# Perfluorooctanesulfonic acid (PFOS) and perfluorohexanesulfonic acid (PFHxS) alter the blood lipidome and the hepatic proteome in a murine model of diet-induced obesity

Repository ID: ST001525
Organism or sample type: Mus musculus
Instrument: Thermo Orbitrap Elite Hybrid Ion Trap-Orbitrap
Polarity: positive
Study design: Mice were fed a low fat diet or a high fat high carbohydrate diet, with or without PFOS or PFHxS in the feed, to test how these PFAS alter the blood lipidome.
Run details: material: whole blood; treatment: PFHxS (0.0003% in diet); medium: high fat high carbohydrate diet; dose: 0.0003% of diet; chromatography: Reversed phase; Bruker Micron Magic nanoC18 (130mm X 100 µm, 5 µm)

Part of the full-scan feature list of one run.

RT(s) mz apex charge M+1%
223 408.919 9.9e2 - -
225 430.853 2.4e3 - -
225 371.316 2.0e3 - -
225 420.865 1.5e3 - -
225 375.095 1.2e3 - -
225 430.914 1.1e3 - -
225 472.911 6.8e2 - -
226 566.828 9.4e2 - -
226 464.150 7.0e2 - -
228 438.876 1.3e3 - -
229 438.923 2.8e3 1 15
229 572.865 1.4e3 - -
229 443.141 1.0e3 - -
229 560.811 7.6e2 - -
231 436.890 4.5e3 - -
231 356.073 4.3e3 - -
231 556.887 9.4e2 - -
231 422.946 7.1e2 - -
232 470.873 1.2e3 - -
232 384.910 8.2e2 - -
232 452.862 7.0e2 - -
233 454.901 5.0e3 1 12
233 554.854 1.4e3 - -
233 459.172 1.0e3 - -
233 442.847 9.4e2 - -
233 422.898 9.4e2 - -
233 374.102 8.9e2 - -
235 418.880 8.9e2 - -
235 368.884 7.3e2 - -
236 539.161 3.6e3 - -
236 434.882 2.7e3 - -
238 430.888 8.2e3 1 9
238 505.087 6.8e3 - -
238 428.891 3.8e3 - -
238 452.870 1.0e3 - -
238 454.868 7.9e2 - -
240 372.319 6.9e2 - -
241 465.083 9.3e2 - -
246 375.053 9.7e2 - -
248 1037.270 1.9e4 1 98
